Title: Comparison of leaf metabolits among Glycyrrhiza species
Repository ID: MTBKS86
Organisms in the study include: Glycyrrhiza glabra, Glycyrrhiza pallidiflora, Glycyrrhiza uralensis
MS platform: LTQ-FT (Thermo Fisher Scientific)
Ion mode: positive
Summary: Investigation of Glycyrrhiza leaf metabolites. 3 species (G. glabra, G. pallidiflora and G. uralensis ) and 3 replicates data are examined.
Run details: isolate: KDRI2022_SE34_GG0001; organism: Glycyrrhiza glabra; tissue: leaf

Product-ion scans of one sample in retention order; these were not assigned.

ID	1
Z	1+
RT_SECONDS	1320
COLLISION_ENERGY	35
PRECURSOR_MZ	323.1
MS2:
{161.0, 10}
{185.0, 100}
{203.1, 62}
END

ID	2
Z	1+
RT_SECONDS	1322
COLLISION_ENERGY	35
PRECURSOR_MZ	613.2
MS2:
{366.3, 11}
{367.2, 12}
{368.3, 16}
{369.3, 10}
{397.2, 16}
{398.3, 53}
{399.3, 57}
{400.2, 64}
{437.2, 10}
{438.2, 14}
{439.2, 21}
{449.3, 27}
{450.2, 70}
{451.2, 100}
{577.1, 12}
{580.3, 47}
{594.2, 13}
{595.1, 31}
END

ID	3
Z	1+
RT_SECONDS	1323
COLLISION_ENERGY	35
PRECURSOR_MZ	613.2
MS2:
{195.1, 8}
{366.2, 9}
{367.3, 7}
{369.2, 7}
{370.2, 10}
{397.3, 9}
{398.3, 57}
{399.3, 50}
{400.2, 53}
{439.3, 9}
{449.2, 39}
{450.3, 74}
{451.3, 100}
{452.4, 8}
{577.1, 8}
{580.2, 36}
{594.5, 14}
{595.3, 16}
END

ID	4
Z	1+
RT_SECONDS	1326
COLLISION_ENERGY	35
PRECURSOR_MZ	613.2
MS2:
{196.0, 15}
{368.3, 10}
{370.1, 14}
{397.4, 16}
{398.3, 58}
{399.3, 56}
{400.2, 56}
{437.2, 9}
{438.2, 12}
{439.2, 16}
{448.4, 8}
{449.2, 23}
{450.2, 71}
{451.2, 100}
{452.3, 11}
{577.1, 16}
{580.2, 40}
{595.1, 48}
END

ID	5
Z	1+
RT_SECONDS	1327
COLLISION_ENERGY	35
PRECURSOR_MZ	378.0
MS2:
{310.0, 100}
END

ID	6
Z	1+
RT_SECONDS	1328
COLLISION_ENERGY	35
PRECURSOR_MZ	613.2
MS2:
{368.3, 13}
{370.2, 10}
{397.2, 15}
{398.2, 45}
{399.3, 47}
{400.3, 54}
{401.3, 9}
{437.1, 10}
{438.2, 9}
{439.2, 11}
{449.2, 40}
{450.2, 85}
{451.2, 100}
{452.3, 11}
{577.0, 39}
{580.4, 35}
{594.5, 10}
{595.2, 39}
END

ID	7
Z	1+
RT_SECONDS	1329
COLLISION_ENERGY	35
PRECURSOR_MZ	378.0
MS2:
{310.0, 100}
END

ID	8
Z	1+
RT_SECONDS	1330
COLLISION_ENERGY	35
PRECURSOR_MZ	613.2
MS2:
{195.3, 10}
{366.3, 12}
{369.3, 11}
{371.4, 13}
{397.4, 17}
{398.3, 52}
{399.3, 54}
{400.3, 73}
{438.2, 11}
{439.2, 16}
{449.1, 37}
{450.2, 75}
{451.2, 100}
{452.2, 10}
{559.2, 9}
{577.2, 71}
{580.3, 36}
{595.0, 84}
END

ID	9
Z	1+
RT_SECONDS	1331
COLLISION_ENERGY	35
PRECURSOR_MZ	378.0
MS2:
{310.0, 100}
END

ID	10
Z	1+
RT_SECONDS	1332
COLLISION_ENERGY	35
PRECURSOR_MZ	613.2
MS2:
{369.1, 7}
{397.4, 15}
{398.3, 40}
{399.3, 51}
{400.2, 50}
{401.3, 8}
{439.1, 17}
{449.3, 26}
{450.2, 66}
{451.2, 100}
{452.2, 12}
{475.0, 11}
{537.4, 8}
{577.3, 43}
{580.4, 34}
{581.3, 10}
{594.7, 31}
{595.3, 32}
END

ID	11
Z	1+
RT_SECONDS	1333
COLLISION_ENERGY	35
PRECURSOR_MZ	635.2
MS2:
{455.2, 13}
{473.1, 19}
{497.2, 5}
{515.1, 14}
{527.2, 5}
{545.2, 6}
{581.2, 6}
{599.2, 34}
{617.1, 100}
END

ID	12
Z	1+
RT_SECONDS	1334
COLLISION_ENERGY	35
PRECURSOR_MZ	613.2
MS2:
{195.2, 12}
{369.3, 12}
{397.3, 21}
{398.3, 47}
{399.3, 67}
{400.3, 60}
{439.2, 15}
{449.3, 27}
{450.3, 74}
{451.2, 100}
{452.3, 28}
{475.1, 18}
{559.2, 12}
{569.2, 11}
{577.2, 49}
{580.3, 35}
{594.4, 14}
{595.2, 82}
END

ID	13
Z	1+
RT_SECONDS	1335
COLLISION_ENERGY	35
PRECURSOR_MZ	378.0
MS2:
{310.0, 100}
END

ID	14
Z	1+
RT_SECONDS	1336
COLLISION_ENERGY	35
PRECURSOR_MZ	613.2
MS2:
{368.3, 8}
{370.2, 10}
{397.5, 9}
{398.3, 24}
{399.3, 46}
{400.3, 53}
{401.4, 10}
{437.4, 12}
{439.2, 10}
{448.3, 10}
{449.3, 19}
{450.2, 53}
{451.2, 100}
{452.4, 15}
{558.9, 10}
{577.2, 40}
{580.3, 20}
{595.0, 58}
END

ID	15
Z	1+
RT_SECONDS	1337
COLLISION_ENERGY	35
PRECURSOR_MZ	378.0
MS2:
{310.0, 100}
END

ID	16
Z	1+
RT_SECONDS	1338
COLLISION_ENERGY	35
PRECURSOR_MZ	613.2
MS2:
{195.3, 11}
{197.2, 11}
{325.2, 17}
{367.1, 11}
{368.2, 15}
{397.2, 13}
{398.2, 70}
{399.3, 72}
{400.3, 61}
{439.2, 14}
{449.2, 44}
{450.2, 76}
{451.2, 100}
{452.3, 16}
{577.1, 27}
{580.3, 38}
{595.1, 51}
{596.0, 18}
END

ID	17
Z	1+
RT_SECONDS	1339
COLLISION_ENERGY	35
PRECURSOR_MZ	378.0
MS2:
{310.0, 100}
END

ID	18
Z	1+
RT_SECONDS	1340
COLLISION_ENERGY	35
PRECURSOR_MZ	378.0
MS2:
{310.0, 100}
END

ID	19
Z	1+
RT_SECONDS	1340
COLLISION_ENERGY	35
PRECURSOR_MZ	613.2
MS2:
{325.2, 26}
{368.3, 15}
{371.2, 13}
{397.3, 10}
{398.3, 61}
{399.3, 69}
{400.3, 67}
{448.3, 12}
{449.3, 33}
{450.3, 80}
{451.2, 100}
{452.3, 11}
{529.0, 16}
{577.2, 34}
{580.2, 59}
{594.5, 20}
{595.1, 53}
{596.0, 15}
END

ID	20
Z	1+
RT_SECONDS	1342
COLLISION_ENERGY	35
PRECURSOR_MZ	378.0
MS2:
{310.0, 100}
END

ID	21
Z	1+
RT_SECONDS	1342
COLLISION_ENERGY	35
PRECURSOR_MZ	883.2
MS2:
{275.2, 13}
{287.2, 11}
{397.1, 27}
{423.1, 32}
{425.1, 12}
{435.2, 10}
{441.1, 32}
{453.1, 13}
{557.2, 13}
{575.0, 38}
{579.1, 10}
{587.1, 12}
{592.9, 100}
{595.0, 32}
{605.1, 12}
{713.2, 9}
{715.0, 10}
{731.0, 15}
END

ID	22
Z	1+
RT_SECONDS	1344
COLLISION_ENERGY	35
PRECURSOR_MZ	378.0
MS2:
{310.0, 100}
END

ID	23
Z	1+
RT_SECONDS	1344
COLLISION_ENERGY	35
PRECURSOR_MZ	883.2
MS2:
{275.1, 12}
{287.2, 11}
{397.1, 22}
{409.2, 9}
{423.1, 28}
{425.2, 13}
{435.2, 9}
{441.0, 29}
{453.1, 16}
{557.0, 15}
{575.0, 31}
{579.1, 13}
{587.1, 12}
{592.9, 100}
{595.1, 24}
{605.1, 16}
{713.1, 11}
{731.0, 15}
END

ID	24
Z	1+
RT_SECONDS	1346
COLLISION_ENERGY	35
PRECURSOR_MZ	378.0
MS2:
{310.0, 100}
END

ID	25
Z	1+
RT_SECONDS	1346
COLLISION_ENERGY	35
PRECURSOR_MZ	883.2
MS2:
{275.1, 11}
{287.1, 16}
{397.2, 18}
{409.2, 12}
{423.1, 28}
{425.0, 13}
{441.1, 25}
{453.1, 16}
{557.1, 17}
{575.0, 37}
{579.0, 21}
{587.1, 19}
{593.0, 100}
{595.1, 30}
{605.0, 21}
{713.1, 17}
{731.1, 15}
{865.0, 11}
END

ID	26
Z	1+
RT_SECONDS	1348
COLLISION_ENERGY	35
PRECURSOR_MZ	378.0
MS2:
{310.0, 100}
END

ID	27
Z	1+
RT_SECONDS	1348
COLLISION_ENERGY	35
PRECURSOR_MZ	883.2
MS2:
{287.1, 15}
{397.1, 21}
{409.2, 16}
{423.1, 27}
{425.2, 18}
{441.0, 27}
{453.1, 18}
{467.0, 15}
{557.2, 16}
{575.0, 36}
{579.1, 29}
{587.2, 24}
{593.0, 100}
{595.0, 26}
{605.0, 31}
{713.2, 28}
{731.0, 24}
{839.3, 16}
END

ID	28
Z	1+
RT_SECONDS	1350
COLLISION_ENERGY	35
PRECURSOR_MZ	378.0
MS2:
{310.0, 100}
END

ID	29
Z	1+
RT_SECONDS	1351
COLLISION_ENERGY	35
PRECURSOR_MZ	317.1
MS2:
{155.1, 44}
{185.1, 100}
{203.2, 41}
END

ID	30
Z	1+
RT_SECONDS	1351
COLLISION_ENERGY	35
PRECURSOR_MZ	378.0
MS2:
{310.0, 100}
END
